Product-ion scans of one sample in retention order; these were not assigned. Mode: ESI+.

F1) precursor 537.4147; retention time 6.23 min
peakList = [(146.009,599),(163.037,542),(369.214,999),(385.177,742),(534.289,571)]

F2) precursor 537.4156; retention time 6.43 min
peakList = [(116.070,400),(121.102,414),(224.104,328),(278.187,514),(308.325,343),(331.220,400),(369.202,285),(370.201,471),(373.791,457),(425.379,457),(496.290,999),(497.301,457),(511.407,343),(521.256,585)]

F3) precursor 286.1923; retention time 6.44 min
peakList = [(146.061,466),(147.071,135),(162.061,184),(168.808,196),(174.061,172),(175.061,999),(186.056,877),(187.058,349),(188.071,484),(201.074,190),(202.079,178),(214.225,147),(284.296,276)]

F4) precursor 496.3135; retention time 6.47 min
peakList = [(121.109,916),(339.108,833),(375.333,999),(422.334,999),(448.371,791),(482.481,999),(494.455,791)]

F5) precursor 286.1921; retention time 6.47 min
peakList = [(107.091,177),(146.062,99),(147.069,224),(148.041,140),(159.065,182),(175.065,515),(184.074,120),(186.059,999),(187.065,114),(188.073,390),(198.121,125),(200.072,437),(201.074,198),(202.079,120),(204.095,156),(224.142,166),(227.101,172),(229.219,130),(270.114,125),(284.194,151),(284.295,541)]

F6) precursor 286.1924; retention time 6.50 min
peakList = [(119.070,75),(121.046,109),(145.055,62),(146.061,194),(148.072,109),(159.074,84),(170.095,81),(174.060,56),(175.065,472),(176.073,147),(186.058,999),(187.059,269),(188.069,62),(192.076,59),(202.079,84),(227.092,87),(228.101,69),(240.244,69),(284.296,487)]

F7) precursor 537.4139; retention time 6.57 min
peakList = [(145.009,970),(281.312,705),(332.184,588),(337.362,705),(393.377,940),(426.433,705),(472.677,734),(495.251,911),(535.307,999)]

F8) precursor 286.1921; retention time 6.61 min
peakList = [(130.065,102),(133.055,148),(146.065,102),(147.068,137),(173.075,95),(174.053,95),(175.060,496),(176.070,162),(185.081,88),(186.055,999),(188.073,506),(189.082,162),(198.094,144),(202.097,106),(226.132,127),(237.142,81),(273.214,84),(284.301,49)]

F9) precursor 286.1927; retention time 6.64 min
peakList = [(144.074,156),(146.058,133),(147.066,289),(158.064,151),(159.073,92),(174.058,96),(175.063,385),(180.096,142),(184.078,128),(186.057,999),(186.177,183),(187.057,165),(188.072,399),(199.091,128),(200.082,105),(202.090,92),(268.159,156),(284.285,119)]

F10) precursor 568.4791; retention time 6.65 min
peakList = [(102.092,72),(123.117,77),(128.102,103),(213.080,63),(275.103,63),(285.184,57),(296.291,83),(298.181,55),(312.300,118),(313.315,63),(328.326,112),(329.314,77),(368.355,999),(369.350,264),(376.384,80),(394.363,55),(412.322,95),(525.301,123),(526.304,57),(566.590,57)]

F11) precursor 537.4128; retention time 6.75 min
peakList = [(90.981,565),(151.160,565),(178.152,434),(190.868,739),(271.122,565),(284.184,434),(288.195,521),(292.071,587),(369.202,391),(384.228,456),(497.438,478),(509.278,999),(534.319,803),(534.422,434)]

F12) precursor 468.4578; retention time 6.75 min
peakList = [(95.100,96),(102.098,70),(123.117,73),(172.116,485),(202.098,99),(204.078,88),(225.175,79),(254.986,70),(268.024,55),(282.864,67),(286.035,58),(287.039,73),(311.291,517),(312.297,193),(328.326,146),(368.351,999),(369.353,120),(409.326,55),(427.286,53)]

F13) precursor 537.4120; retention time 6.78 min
peakList = [(204.115,412),(247.049,539),(250.154,301),(263.028,301),(279.220,999),(282.264,396),(298.357,301),(370.203,412),(524.027,333),(534.326,476),(534.443,587),(535.330,285),(535.440,444)]

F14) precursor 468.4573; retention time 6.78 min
peakList = [(85.097,105),(97.105,82),(102.095,92),(116.054,118),(158.087,77),(172.118,236),(184.174,79),(213.164,61),(233.154,85),(253.208,51),(311.294,497),(312.277,92),(328.325,128),(329.331,54),(368.353,999),(369.357,205),(370.338,77),(394.377,56),(395.175,56),(424.250,85),(427.289,67),(443.313,67)]

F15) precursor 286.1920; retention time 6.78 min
peakList = [(130.058,137),(144.082,137),(146.061,226),(160.064,105),(172.087,77),(174.058,77),(175.062,826),(186.058,999),(187.066,177),(188.070,234),(189.085,105),(190.085,77),(198.104,125),(200.089,85),(202.070,97),(228.063,141),(258.172,117)]

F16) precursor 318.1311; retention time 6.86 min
peakList = [(98.999,120),(101.096,120),(107.052,150),(123.086,94),(154.018,208),(160.080,104),(163.111,104),(174.100,160),(176.107,104),(197.091,176),(212.104,88),(232.062,94),(236.103,114),(239.129,107),(258.080,104),(260.063,999),(260.193,127),(261.060,658),(262.061,371),(288.077,88),(316.122,791),(316.258,495)]

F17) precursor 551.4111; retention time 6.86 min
peakList = [(108.076,465),(120.088,551),(123.124,706),(163.151,620),(241.134,448),(277.158,413),(281.162,482),(296.335,999),(298.351,792),(299.356,344),(308.304,568),(329.981,344),(339.250,379),(379.172,413),(386.267,379),(489.255,396),(507.166,465),(549.388,551),(551.412,241)]

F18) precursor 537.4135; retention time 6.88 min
peakList = [(84.083,519),(221.157,519),(223.133,999),(224.133,659),(294.232,639),(302.157,380),(341.296,439),(369.210,540),(387.307,500),(497.423,439),(535.322,380)]

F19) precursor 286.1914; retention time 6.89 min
peakList = [(130.072,164),(146.060,514),(156.090,102),(159.057,152),(160.072,203),(172.075,152),(174.055,429),(175.063,779),(183.068,135),(185.083,130),(186.058,999),(187.068,350),(188.072,846),(189.077,107),(201.079,113),(202.088,316),(214.086,186),(215.094,175),(284.206,141),(284.297,135)]

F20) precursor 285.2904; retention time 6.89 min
peakList = [(113.089,76),(146.063,63),(156.010,76),(172.087,71),(174.058,71),(175.058,273),(177.828,71),(183.180,105),(186.057,999),(188.074,147),(189.079,97),(200.060,55),(201.084,179),(201.201,79),(202.088,145),(214.090,60),(216.096,66),(241.223,60)]

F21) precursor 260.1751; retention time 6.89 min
peakList = [(130.072,247),(147.066,424),(148.073,407),(159.066,239),(160.048,194),(175.062,999),(186.064,256),(188.075,681),(191.088,203),(202.073,168),(258.157,247)]

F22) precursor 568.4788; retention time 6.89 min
peakList = [(84.077,58),(102.096,49),(123.119,107),(133.107,54),(137.129,54),(197.046,47),(275.114,60),(285.260,60),(304.199,45),(311.298,192),(328.321,170),(368.351,999),(369.365,118),(370.370,49),(402.251,43),(522.729,65)]

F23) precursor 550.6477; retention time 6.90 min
peakList = [(163.102,595),(239.168,574),(284.335,680),(286.175,978),(298.351,999),(299.349,446),(315.168,446),(352.179,807),(369.357,574),(508.358,425),(509.403,531),(527.402,425),(547.319,956),(548.318,531),(548.610,276)]

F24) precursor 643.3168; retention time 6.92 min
peakList = [(221.223,500),(243.177,619),(272.214,759),(274.184,520),(283.264,999),(309.311,599),(310.130,380),(311.293,599),(328.176,879),(336.169,500),(375.179,400),(417.235,400),(590.517,500),(602.519,459),(641.547,479)]

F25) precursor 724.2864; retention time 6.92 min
peakList = [(241.201,47),(279.109,41),(333.033,45),(359.049,90),(415.107,65),(417.099,58),(627.156,45),(667.203,134),(669.198,47),(683.232,999),(684.235,360),(685.234,398),(686.231,100),(721.355,83),(722.357,92)]

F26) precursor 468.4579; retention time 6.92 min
peakList = [(81.071,52),(102.092,86),(128.110,91),(172.112,79),(267.278,42),(305.099,42),(311.293,356),(312.308,61),(328.322,135),(338.346,52),(349.218,61),(368.353,999),(369.361,181),(370.349,44),(411.429,46),(412.385,64),(425.287,64),(427.301,40),(465.305,44)]

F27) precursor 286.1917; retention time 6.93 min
peakList = [(142.069,85),(146.063,70),(147.066,205),(174.058,104),(175.064,507),(176.082,60),(186.056,999),(187.058,85),(188.071,140),(189.084,49),(198.103,88),(199.100,57),(202.088,119),(215.889,80),(216.114,101),(244.162,91),(284.194,60)]

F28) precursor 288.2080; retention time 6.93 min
peakList = [(105.049,97),(133.055,94),(146.086,88),(147.066,149),(158.054,79),(159.073,61),(160.072,73),(162.054,85),(174.053,100),(175.071,237),(176.073,112),(186.059,474),(187.061,70),(188.073,404),(192.059,85),(197.082,85),(198.096,185),(202.088,88),(203.095,61),(213.070,94),(286.003,61),(286.181,999)]

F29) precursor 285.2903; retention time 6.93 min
peakList = [(119.070,129),(146.063,177),(147.070,156),(156.081,113),(175.067,827),(183.077,102),(184.081,247),(186.055,999),(188.068,150),(193.942,97),(197.082,124),(202.085,150)]

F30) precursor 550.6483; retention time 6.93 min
peakList = [(137.099,522),(170.094,433),(211.149,388),(275.113,581),(296.335,656),(298.355,999),(299.357,656),(300.359,298),(305.155,447),(308.225,507),(341.967,507),(343.347,343),(361.219,328),(363.245,283),(454.221,358),(507.288,268),(530.509,283),(547.458,507),(548.580,388)]

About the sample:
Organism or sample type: Pseudomonas aeruginosa
Instrument: microTOF LC
Study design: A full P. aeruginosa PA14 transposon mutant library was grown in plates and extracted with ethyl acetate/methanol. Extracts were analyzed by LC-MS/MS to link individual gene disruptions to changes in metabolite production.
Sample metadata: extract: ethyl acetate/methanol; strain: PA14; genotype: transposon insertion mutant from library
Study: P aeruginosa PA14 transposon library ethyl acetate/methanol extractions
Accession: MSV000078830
